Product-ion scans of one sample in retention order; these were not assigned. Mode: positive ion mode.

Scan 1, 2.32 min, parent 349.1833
n|Mass|Relative intensity
1|349.1828|999
2|280.9984|108
3|99.9938|79
4|175.0357|69
5|329.3230|67
6|262.9884|64
7|305.0103|64
8|329.0305|64
9|209.1954|62
10|347.3027|60
11|158.9092|58
12|152.9782|56
13|286.0017|50
14|304.0235|46
15|232.9777|40

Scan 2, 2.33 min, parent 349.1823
n|Mass|Relative intensity
1|349.1826|999
2|232.9835|139
3|199.0263|135
4|262.9933|107
5|80.9469|98
6|229.8725|96
7|339.7270|82
8|233.9911|80
9|179.1064|78
10|284.9351|78
11|244.9841|75
12|344.0114|59
13|322.0237|57
14|323.0181|57
15|299.0154|55
16|82.9473|41

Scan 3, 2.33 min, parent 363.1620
n|Mass|Relative intensity
1|363.1615|999
2|226.9685|160
3|175.0296|132
4|216.0247|132
5|214.9189|119
6|337.0114|103
7|310.9107|100
8|180.0094|97
9|361.2282|88
10|164.0169|85
11|232.0707|81
12|341.9474|63
13|214.9753|50

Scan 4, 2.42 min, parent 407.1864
n|Mass|Relative intensity
1|407.1844|999
2|115.9764|154
3|336.1929|120
4|206.9777|117
5|349.1820|108
6|220.0843|105
7|270.9795|92
8|311.9165|92
9|405.2526|80
10|262.9931|65
11|371.1070|61
12|116.1364|52

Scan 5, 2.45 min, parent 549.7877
n|Mass|Relative intensity
1|549.7892|999
2|324.1483|229
3|110.0721|173
4|159.0900|144
5|296.1490|97
6|271.1871|58
7|537.7630|54
8|175.1243|48
9|463.7370|48
10|156.1168|47
11|361.2065|42
12|246.1097|40
13|254.0718|40
14|294.9857|40
15|374.9794|40
16|453.1748|40
17|540.8005|40
18|401.2841|39
19|544.1906|39
20|356.1773|37
21|366.8467|36
22|399.2159|36
23|165.0770|34
24|420.8580|34
25|443.9384|34
26|167.0929|33
27|334.8889|33
28|359.1479|33

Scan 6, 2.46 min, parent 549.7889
n|Mass|Relative intensity
1|549.7885|999
2|110.0703|134
3|296.1485|101
4|473.4540|48
5|533.5275|42
6|436.1476|41
7|440.0060|38
8|138.0662|37
9|393.1945|36
10|315.9982|35
11|197.0107|34
12|270.1123|32
13|450.9373|31
14|86.0975|30
15|165.0752|30
16|341.1813|30
17|245.9631|29
18|314.9839|29
19|364.1572|29
20|254.1466|27
21|271.1794|27
22|156.0012|26
23|195.0910|26
24|312.9947|24
25|480.9545|24
26|498.3227|24
27|326.9720|23
28|428.8819|23

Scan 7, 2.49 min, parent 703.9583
n|Mass|Relative intensity
1|644.0134|999
2|274.0940|254
3|645.0144|148
4|186.0752|106
5|627.0181|102
6|204.0838|82
7|197.0413|80
8|667.9039|72
9|575.7269|68
10|292.1085|67
11|173.1324|60
12|126.0566|59
13|179.0313|59
14|665.3575|58
15|254.1446|57
16|432.9185|57
17|640.8226|57
18|509.2710|54
19|187.0733|50
20|428.2476|50
21|550.7715|49
22|663.3263|49
23|145.0581|46
24|155.0793|46
25|366.1465|46
26|455.7610|46
27|567.3338|46
28|300.1960|45

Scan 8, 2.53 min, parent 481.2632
n|Mass|Relative intensity
1|481.2625|999
2|392.9798|134
3|407.9225|102
4|284.9809|100
5|278.9051|97
6|164.9278|87
7|343.8983|87
8|268.9423|84
9|367.9801|84
10|233.9533|73
11|448.9986|73
12|395.0392|71
13|308.0174|68
14|189.0697|66
15|422.8216|63
16|440.7984|58
17|437.8947|55
18|366.9777|45

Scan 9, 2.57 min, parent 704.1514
n|Mass|Relative intensity
1|644.0110|999
2|645.0203|140
3|204.0895|119
4|274.0906|110
5|646.0104|107
6|643.1382|88
7|566.8332|78
8|502.8589|73
9|527.8457|71
10|275.0962|59
11|614.9679|56
12|154.0770|54
13|509.6129|54
14|547.9022|54
15|637.2380|53
16|484.0317|51
17|167.0841|50
18|379.1638|50
19|394.2146|50
20|404.1319|50
21|634.7012|48
22|536.2936|47
23|220.9365|45
24|215.0488|43
25|554.8602|42
26|273.7785|39
27|580.7656|37
28|685.0372|37

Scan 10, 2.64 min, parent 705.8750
n|Mass|Relative intensity
1|644.0096|999
2|645.0208|264
3|703.9025|143
4|455.7583|94
5|618.3289|90
6|587.6634|84
7|424.2518|80
8|599.9522|80
9|626.6644|80
10|686.9686|80
11|342.2065|78
12|410.9286|78
13|201.1249|76
14|284.1655|74
15|169.1408|72
16|173.1284|70
17|287.1713|70
18|443.2314|70
19|608.0345|70
20|406.2176|68
21|428.2506|68
22|582.7872|68
23|292.0976|65
24|348.1973|65
25|167.0361|63
26|508.7680|61
27|643.9464|61
28|613.0280|57

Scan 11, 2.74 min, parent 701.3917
n|Mass|Relative intensity
1|644.0125|999
2|645.0106|352
3|701.3958|299
4|655.8594|83
5|318.7903|59
6|641.7564|57
7|538.8905|56
8|405.0464|51
9|570.7785|51
10|431.9366|49
11|500.8317|49
12|434.9672|47
13|596.8577|46
14|595.9427|44
15|581.8989|42
16|658.8268|42
17|591.9710|39
18|616.9348|37
19|444.2218|35
20|409.1646|34
21|602.8814|34
22|196.0612|32
23|380.8900|32
24|513.8753|30
25|646.0120|30

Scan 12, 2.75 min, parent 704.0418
n|Mass|Relative intensity
1|644.0115|999
2|645.0121|161
3|701.3887|135
4|83.0252|74
5|541.7449|72
6|621.2194|63
7|411.0113|53
8|603.0226|53
9|514.8210|51
10|366.9096|44
11|536.8379|40
12|607.6587|40
13|642.8236|40
14|642.8718|40
15|452.8762|39
16|681.9999|39
17|474.8205|37
18|655.9368|37
19|510.8320|35
20|300.1874|33
21|702.3921|33
22|428.8520|32
23|586.9379|32

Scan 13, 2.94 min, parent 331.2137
n|Mass|Relative intensity
1|331.2120|999
2|283.1098|218
3|212.1048|160
4|284.2030|130
5|222.9263|115
6|135.0814|112
7|232.0791|106
8|313.0556|106
9|137.0146|103
10|145.0962|100
11|190.9843|94
12|329.1941|88
13|229.0844|85
14|220.9202|79
15|301.1862|76
16|204.9960|73
17|226.0808|58
18|284.9339|58
19|229.1824|54
20|313.2370|51
21|329.1421|48

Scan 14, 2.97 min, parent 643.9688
n|Mass|Relative intensity
1|310.8670|999
2|521.4306|999
3|438.8298|860
4|168.0734|836
5|213.1330|766
6|383.1419|766
7|421.1781|697
8|509.8670|697
9|522.0955|697
10|485.9715|651
11|540.8936|627
12|304.8510|604
13|415.0627|604
14|367.9129|581
15|385.8665|581
16|414.7751|581
17|564.0239|581
18|547.0386|534
19|641.5077|534
20|464.7702|511
21|592.9920|511
22|300.1442|488
23|476.8972|465
24|483.8902|465
25|312.8446|441
26|485.1379|441
27|562.9686|441

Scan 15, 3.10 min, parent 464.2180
n|Mass|Relative intensity
1|464.2190|999
2|297.1219|141
3|365.0472|141
4|253.1978|130
5|392.7990|117
6|363.9549|104
7|174.1180|94
8|239.1123|94
9|271.1125|91
10|392.2047|89
11|338.8336|86
12|378.3701|86
13|299.1320|78
14|348.9914|78
15|298.1233|76
16|402.0159|70
17|302.1271|68
18|446.2151|68
19|447.2427|68
20|189.1604|65
21|288.1624|63
22|166.0868|60
23|349.0656|60
24|386.1827|52
25|287.2078|50
26|368.3197|50
27|260.8833|44

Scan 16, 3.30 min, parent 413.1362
n|Mass|Relative intensity
1|142.9396|999
2|160.9496|148
3|98.8913|106
4|144.9338|86
5|133.1022|81
6|238.1377|79
7|99.9876|76
8|192.9532|74
9|373.9651|71
10|388.1438|71
11|335.2145|64
12|411.2935|64
13|268.8963|57
14|254.2022|54
15|163.0075|49
16|136.9698|47
17|215.1425|39

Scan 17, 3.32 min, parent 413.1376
n|Mass|Relative intensity
1|142.9393|999
2|287.0966|66
3|160.9413|65
4|141.0694|54
5|176.9395|54
6|186.0944|51
7|151.0424|49
8|262.8900|49
9|277.1117|49
10|300.8367|48
11|406.9744|48
12|190.9880|46
13|200.1596|46
14|384.1878|43
15|276.9326|42
16|144.9623|40
17|269.1266|40
18|82.9470|39
19|272.2104|34
20|375.0051|34

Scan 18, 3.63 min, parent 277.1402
n|Mass|Relative intensity
1|277.1440|999
2|193.9729|120
3|266.1046|110
4|258.1409|75
5|142.9391|73
6|240.1412|70
7|211.9867|66
8|173.0553|61
9|237.0788|52
10|234.9323|47
11|178.8184|45

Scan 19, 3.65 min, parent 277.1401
n|Mass|Relative intensity
1|277.1418|999
2|275.2720|132
3|258.2843|47
4|99.0814|38
5|237.1070|38
6|257.2659|35
7|82.9455|25
8|201.9037|23

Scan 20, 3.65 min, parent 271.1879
n|Mass|Relative intensity
1|271.1878|999
2|225.1837|101
3|195.1423|98
4|189.0414|81
5|82.9467|76
6|256.2611|71
7|213.0047|54

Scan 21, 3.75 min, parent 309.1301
n|Mass|Relative intensity
1|309.1275|999
2|97.1019|77
3|291.1519|72
4|132.9966|66
5|277.8952|66
6|179.0471|64
7|251.2103|57
8|293.1382|57
9|224.9364|50
10|199.1475|47
11|261.1813|47
12|307.2315|38
13|307.1879|34

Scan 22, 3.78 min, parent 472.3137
n|Mass|Relative intensity
1|375.1076|999
2|215.1354|946
3|428.9996|946
4|270.9744|920
5|439.1083|920
6|284.9546|867
7|298.9193|867
8|274.8490|788
9|299.1335|762
10|341.1370|736
11|427.9692|736
12|245.0771|710
13|372.8724|710
14|429.2223|710
15|357.1943|605
16|410.9222|578
17|211.0934|552
18|356.8863|421

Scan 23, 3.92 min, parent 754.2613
n|Mass|Relative intensity
1|299.1366|999
2|584.2623|989
3|450.1224|373
4|286.1288|284
5|468.1310|260
6|585.2584|229
7|299.1023|198
8|736.2687|185
9|469.1235|181
10|597.9439|164
11|687.4408|140
12|145.0044|137
13|213.1234|137
14|673.1221|127
15|244.1331|123
16|450.0580|116
17|660.5493|116
18|690.9825|106
19|479.0895|103
20|498.9774|103
21|667.2612|103
22|540.2487|99
23|639.2348|99
24|287.1282|96
25|440.9067|96
26|410.8209|92
27|451.1273|92
28|185.0151|89

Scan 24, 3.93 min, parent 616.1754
n|Mass|Relative intensity
1|616.1796|999
2|558.0233|318
3|241.9429|198
4|480.2230|198
5|313.1540|190
6|601.3760|190
7|262.9350|186
8|557.1655|186
9|290.9177|173
10|80.9521|165
11|599.1463|157
12|227.9507|145
13|553.8668|140
14|614.1860|140
15|226.1087|132
16|266.8434|132
17|348.9285|128
18|608.0164|124
19|309.9444|120
20|349.9716|120
21|380.7857|116
22|556.9066|116
23|274.9316|111
24|502.0052|111
25|573.0132|111
26|226.9167|107
27|365.0081|107
28|559.1674|107

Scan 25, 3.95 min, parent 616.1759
n|Mass|Relative intensity
1|616.1720|999
2|413.9827|299
3|229.9198|274
4|614.1716|225
5|241.1282|213
6|269.9306|205
7|229.9565|197
8|558.0228|172
9|253.1445|156
10|227.9196|151
11|381.1866|147
12|540.0013|147
13|266.0447|139
14|412.8628|139
15|248.9796|135
16|548.0397|135
17|247.9280|131
18|462.2056|127
19|599.8381|127
20|243.9389|123
21|313.1542|123
22|493.7654|123
23|197.0603|119
24|554.6820|119
25|573.0102|119
26|551.0688|115
27|607.7898|115
28|404.9253|111

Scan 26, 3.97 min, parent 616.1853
n|Mass|Relative intensity
1|616.1833|999
2|415.9772|533
3|369.1900|522
4|614.0602|433
5|534.2721|400
6|594.3792|400
7|301.1472|366
8|416.9632|366
9|511.0850|366
10|204.9557|355
11|226.9772|355
12|269.9331|355
13|478.9627|355
14|484.0662|355
15|470.3455|344
16|498.1457|344
17|574.0197|344
18|384.3460|333
19|411.9804|333
20|613.3297|333
21|164.9581|322
22|245.9279|311
23|286.9379|300
24|229.9131|289
25|439.2315|289
26|551.9947|289
27|553.1650|289
28|309.9515|278

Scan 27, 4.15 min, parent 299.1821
n|Mass|Relative intensity
1|299.1825|999
2|230.8656|110
3|244.1669|91
4|152.9863|88
5|254.0384|88
6|271.1385|83
7|282.2771|83
8|263.1890|80
9|253.1947|69
10|297.2634|50
11|182.9604|44

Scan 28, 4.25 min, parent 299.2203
n|Mass|Relative intensity
1|299.2204|999
2|297.2524|124
3|294.9590|93
4|134.0953|83
5|234.2843|83
6|152.9657|54
7|280.2612|49

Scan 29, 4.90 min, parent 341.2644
n|Mass|Relative intensity
1|341.2675|999
2|184.8803|121
3|265.1741|113
4|103.0869|72
5|185.1094|64
6|338.0966|64
7|256.9295|54

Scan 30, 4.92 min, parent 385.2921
n|Mass|Relative intensity
1|385.2924|999
2|367.0294|140
3|333.1966|115
4|360.8438|103
5|379.2202|96
6|327.2375|93
7|300.8974|90
8|260.9323|84
9|323.1348|81
10|217.1939|75
11|311.0281|72
12|301.0829|65
13|345.2416|65
14|350.0406|50

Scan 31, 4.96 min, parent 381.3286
n|Mass|Relative intensity
1|381.3331|999
2|379.1714|167
3|97.1051|126
4|218.9872|112
5|153.1663|97
6|379.2737|91
7|343.2303|85
8|192.9275|79
9|367.2996|79
10|213.0505|73
11|320.0652|73
12|143.0179|68
13|206.0186|68
14|309.1561|53
15|355.1000|53
16|273.2580|50

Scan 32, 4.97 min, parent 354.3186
n|Mass|Relative intensity
1|331.3044|999
2|313.2875|444
3|354.3192|387
4|113.0793|281
5|131.0884|161
6|93.0376|127
7|261.2179|108
8|231.1418|101
9|97.0989|98
10|118.0794|94
11|331.2447|94
12|259.0374|91
13|77.0064|89
14|101.0431|89
15|211.2084|89
16|75.0293|86
17|117.0721|86
18|141.1570|86
19|191.0037|84
20|296.2664|84
21|332.3033|84
22|338.3456|84
23|123.0438|77
24|128.9711|77
25|97.0760|72
26|319.2746|72
27|80.9485|62
28|181.1283|62

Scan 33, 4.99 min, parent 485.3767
n|Mass|Relative intensity
1|149.1310|999
2|447.3581|986
3|281.2440|807
4|467.3747|768
5|485.3701|628
6|401.3415|602
7|179.1806|589
8|351.2588|576
9|300.2714|550
10|434.0114|538
11|265.2105|525
12|295.2679|512
13|424.3560|487
14|299.2643|448
15|322.2759|423
16|280.1938|410
17|249.1892|397
18|404.9754|397
19|340.2520|384
20|483.2658|384
21|260.2486|371
22|292.7256|371
23|449.2878|371
24|199.1640|346
25|205.1939|346
26|308.2682|346
27|259.1985|333
28|319.2632|333

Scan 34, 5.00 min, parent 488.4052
n|Mass|Relative intensity
1|485.3300|999
2|486.3282|934
3|281.2456|870
4|467.3654|854
5|153.1278|644
6|422.2772|644
7|433.3631|644
8|181.0881|580
9|413.1942|580
10|431.3569|580
11|437.3485|564
12|257.8841|531
13|121.0647|515
14|171.1428|500
15|381.8069|500
16|169.1277|483
17|282.2428|483
18|291.2280|483
19|444.0136|483
20|320.2836|467
21|297.2662|451
22|95.0857|419
23|258.7730|403
24|415.3464|387
25|470.3536|387
26|327.1517|370
27|472.3505|370
28|421.2611|355

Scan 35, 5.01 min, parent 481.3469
n|Mass|Relative intensity
1|481.3503|999
2|339.2483|147
3|411.3158|78
4|367.3012|76
5|159.1027|68
6|290.9454|64
7|395.2091|61
8|119.0848|57
9|207.1724|57
10|464.3899|57
11|479.3551|55
12|195.0099|54
13|286.1432|54
14|277.1988|52
15|293.8618|52
16|357.0086|52
17|179.9665|50
18|303.2278|50
19|322.8378|49
20|425.1949|49
21|467.3508|45
22|423.3347|43
23|433.3542|43
24|465.3529|43
25|409.3352|40
26|466.3674|40
27|474.1782|38
28|269.2150|36

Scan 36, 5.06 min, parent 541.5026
n|Mass|Relative intensity
1|541.4970|999
2|507.3082|158
3|521.4113|132
4|413.7134|110
5|505.2846|101
6|256.2610|86
7|523.4852|86
8|197.0109|81
9|375.3239|81
10|459.0105|81
11|445.1958|77
12|402.2998|75
13|161.0988|70
14|279.2011|70
15|371.3462|70
16|413.2589|68
17|486.1078|66
18|421.8399|62
19|222.0879|59
20|274.2419|59
21|326.0453|59
22|393.3026|59
23|311.2829|57
24|477.2455|57
25|503.2790|57
26|377.3343|55
27|517.4445|55
28|539.3859|55

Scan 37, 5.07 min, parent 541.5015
n|Mass|Relative intensity
1|541.4966|999
2|509.3268|165
3|231.0922|158
4|523.4910|137
5|462.0276|130
6|517.0338|127
7|392.1907|124
8|365.2845|120
9|479.0515|120
10|274.2750|117
11|347.2529|113
12|352.1750|113
13|428.7701|113
14|463.3352|110
15|357.0691|106
16|538.9733|106
17|345.2342|100
18|423.3108|96
19|524.4924|89
20|140.0636|86
21|230.1734|86
22|256.2479|86
23|314.2108|82
24|458.3527|82
25|513.2283|79
26|537.1135|72
27|386.3155|69
28|485.1192|69

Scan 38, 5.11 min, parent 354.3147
n|Mass|Relative intensity
1|331.3024|999
2|313.2906|468
3|354.3154|346
4|113.0785|276
5|147.0885|224
6|349.3044|177
7|333.3134|164
8|332.3091|161
9|229.1775|127
10|294.9034|127
11|212.1949|122
12|295.2809|122
13|112.0652|107
14|107.0537|99
15|315.2799|99
16|285.2632|94
17|110.1070|91
18|203.1084|88
19|308.1830|88
20|239.2141|86
21|75.0267|83
22|308.8940|83
23|121.0642|78
24|331.9191|78
25|77.0067|73
26|115.0589|73
27|295.0758|73
28|296.2885|70

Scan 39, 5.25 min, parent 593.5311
n|Mass|Relative intensity
1|593.5334|999
2|575.5217|358
3|305.2183|125
4|495.3386|106
5|245.2244|100
6|191.1807|84
7|307.2401|84
8|151.1463|82
9|172.9935|80
10|280.1305|80
11|566.9653|78
12|237.0963|76
13|109.1015|74
14|249.2535|74
15|551.9672|74
16|263.1936|72
17|123.1173|68
18|91.0547|66
19|263.1687|66
20|269.0564|66
21|457.0969|66
22|419.1378|65
23|550.3232|65
24|557.4484|65
25|281.2914|63
26|345.2340|63
27|391.1958|63
28|462.2911|63

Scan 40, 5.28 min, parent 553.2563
n|Mass|Relative intensity
1|550.6326|999
2|553.2534|737
3|267.1943|206
4|551.6359|185
5|515.3704|167
6|163.1057|146
7|185.0231|137
8|87.0799|119
9|385.1960|110
10|551.3887|110
11|115.9672|104
12|387.1793|104
13|490.2678|104
14|365.1810|98
15|377.2594|98
16|539.2612|98
17|266.8473|95
18|359.1781|95
19|504.4963|95
20|263.1631|86
21|433.3630|86
22|551.5782|86
23|417.8565|81
24|159.1114|78
25|227.1458|78
26|410.3052|78
27|518.4657|78
28|500.3969|72

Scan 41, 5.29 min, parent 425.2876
n|Mass|Relative intensity
1|425.2888|999
2|405.3513|119
3|387.3335|93
4|225.2220|89
5|171.0064|83
6|232.9793|77
7|191.1751|73
8|246.1824|72
9|125.0587|67
10|365.1569|66
11|315.8138|62
12|360.8071|62
13|106.0503|58
14|292.1026|58
15|236.9903|54
16|423.1869|52
17|387.2801|44
18|388.3375|44
19|200.8586|40

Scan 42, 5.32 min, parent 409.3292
n|Mass|Relative intensity
1|409.3303|999
2|393.3330|123
3|204.8749|74
4|337.1313|73
5|145.1034|64
6|163.9921|62
7|375.3133|60
8|113.0605|57
9|353.2760|57
10|203.0630|52
11|245.2230|47
12|251.2348|47
13|253.1439|47
14|305.1411|47
15|316.8299|47
16|376.3050|45
17|391.2950|45
18|333.8592|35
19|297.1295|29

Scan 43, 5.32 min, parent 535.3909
n|Mass|Relative intensity
1|533.3731|999
2|339.2529|797
3|533.3139|335
4|340.2508|202
5|491.2829|169
6|151.1547|163
7|303.2339|163
8|517.4270|163
9|283.1828|156
10|221.2280|140
11|241.1982|140
12|165.1349|130
13|419.3800|130
14|533.4183|130
15|521.3997|127
16|127.1159|124
17|131.0845|124
18|272.9425|120
19|291.0599|120
20|430.7985|120
21|391.2875|117
22|519.4090|117
23|115.0367|114
24|163.1507|114
25|489.8105|111
26|155.0884|107
27|160.1317|107
28|391.3535|107

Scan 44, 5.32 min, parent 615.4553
n|Mass|Relative intensity
1|615.4577|999
2|613.4410|310
3|580.3720|165
4|613.3582|133
5|297.2388|127
6|115.0738|115
7|321.1670|112
8|577.4955|109
9|455.1043|106
10|261.2205|100
11|279.2262|100
12|193.1169|97
13|253.2530|97
14|281.2503|97
15|303.2246|97
16|453.9258|94
17|491.1090|91
18|209.1245|88
19|378.3405|88
20|467.3680|85
21|525.4471|85
22|579.3519|82
23|597.4497|82
24|612.4362|82
25|217.2001|80
26|317.2036|80
27|459.4252|80
28|495.3337|80

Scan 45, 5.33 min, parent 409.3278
n|Mass|Relative intensity
1|409.3286|999
2|251.2361|72
3|181.1251|65
4|314.6695|60
5|368.1657|57
6|315.3072|56
7|219.2130|54
8|181.0722|52
9|279.1268|48
10|135.0010|45
11|238.9469|45
12|264.2615|45
13|392.3677|43
14|373.3127|41
15|133.0896|40
16|180.8575|40
17|351.2837|40
18|391.3216|40
19|407.3080|37
20|353.2798|35
21|376.3329|32
22|407.1980|32
23|382.0789|30
24|403.7996|30
25|257.2426|29
26|352.4140|29
27|393.3277|27
28|407.2495|27

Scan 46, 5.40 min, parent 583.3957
n|Mass|Relative intensity
1|583.3902|999
2|565.3851|942
3|299.1355|471
4|547.2927|451
5|566.3977|277
6|537.2971|205
7|236.0217|200
8|542.3884|200
9|206.8365|195
10|558.0007|190
11|228.2516|184
12|142.0826|179
13|562.5023|179
14|219.1719|174
15|544.3701|174
16|235.2443|169
17|279.2308|164
18|293.2057|164
19|343.3236|164
20|419.2858|159
21|507.2428|159
22|287.0532|154
23|402.3491|149
24|539.3190|149
25|573.1523|149
26|281.1915|143
27|495.9120|143
28|521.2311|143

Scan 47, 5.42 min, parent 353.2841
n|Mass|Relative intensity
1|331.3027|999
2|349.1864|512
3|313.2943|369
4|129.0607|290
5|242.8483|285
6|189.0134|246
7|231.8410|236
8|77.0068|217
9|126.9651|187
10|125.1339|182
11|264.0323|177
12|185.1547|172
13|258.2311|172
14|165.0942|167
15|95.0169|162
16|158.9622|162
17|265.1218|162
18|295.2838|153
19|311.0727|153
20|351.1715|153
21|75.0281|148
22|196.1417|148
23|331.2272|138
24|99.0624|133
25|104.0596|133
26|201.0363|128
27|235.1360|128
28|247.2031|128

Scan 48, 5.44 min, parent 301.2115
n|Mass|Relative intensity
1|301.2123|999
2|258.2547|254
3|240.2395|233
4|257.2461|151
5|237.0930|130
6|188.1638|100
7|112.1196|94
8|149.1268|85
9|176.1139|85
10|86.0647|79

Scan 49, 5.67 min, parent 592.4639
n|Mass|Relative intensity
1|592.4675|999
2|575.4615|596
3|279.2289|520
4|559.4658|479
5|577.4877|479
6|391.3565|395
7|435.3434|372
8|589.4485|357
9|375.3563|342
10|589.5466|342
11|137.1318|319
12|401.3454|311
13|139.0809|304
14|557.4584|296
15|403.3569|289
16|578.4797|281
17|121.1026|255
18|303.2621|247
19|445.3409|239
20|135.1188|235
21|171.1148|235
22|573.4422|228
23|451.3549|224
24|203.1392|217
25|443.3905|213
26|463.3770|205
27|590.4573|205
28|389.3292|201

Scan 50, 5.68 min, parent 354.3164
n|Mass|Relative intensity
1|331.3025|999
2|354.3185|558
3|313.2933|433
4|332.2988|163
5|314.2924|145
6|297.1632|127
7|295.2727|125
8|132.0936|122
9|275.2211|116
10|89.0325|113
11|263.2328|113
12|89.0420|110
13|107.0539|110
14|95.0191|107
15|311.9642|107
16|75.0266|101
17|242.8398|101
18|77.0044|98
19|131.0857|98
20|319.3487|98
21|145.1046|95
22|117.0740|92
23|129.0764|83
24|349.3174|83
25|93.0387|77
26|99.0672|77
27|147.0839|77
28|310.3008|77

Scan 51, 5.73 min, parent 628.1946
n|Mass|Relative intensity
1|355.0731|999
2|371.0994|774
3|356.0715|636
4|223.0640|457
5|372.1028|436
6|373.0984|315
7|299.0606|256
8|357.0705|221
9|430.0930|218
10|359.0249|203
11|281.0487|193
12|391.2022|184
13|341.0148|164
14|297.0779|149
15|285.0143|144
16|374.1926|133
17|445.1192|131
18|224.0633|113
19|225.0406|112
20|429.0821|106
21|208.0413|103
22|447.1159|99
23|446.1319|97
24|210.0081|94
25|207.0319|92
26|300.0686|92
27|267.0052|90
28|299.2648|86

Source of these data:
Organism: Homo sapiens
Mass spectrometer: maXis
Preparation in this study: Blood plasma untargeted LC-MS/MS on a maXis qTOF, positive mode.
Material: blood plasma
Treatment: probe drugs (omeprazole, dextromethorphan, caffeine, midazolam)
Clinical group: before antibiotics
Time: 030 min after dosing
Project: INN - Drug Metabolism Blood
Tags: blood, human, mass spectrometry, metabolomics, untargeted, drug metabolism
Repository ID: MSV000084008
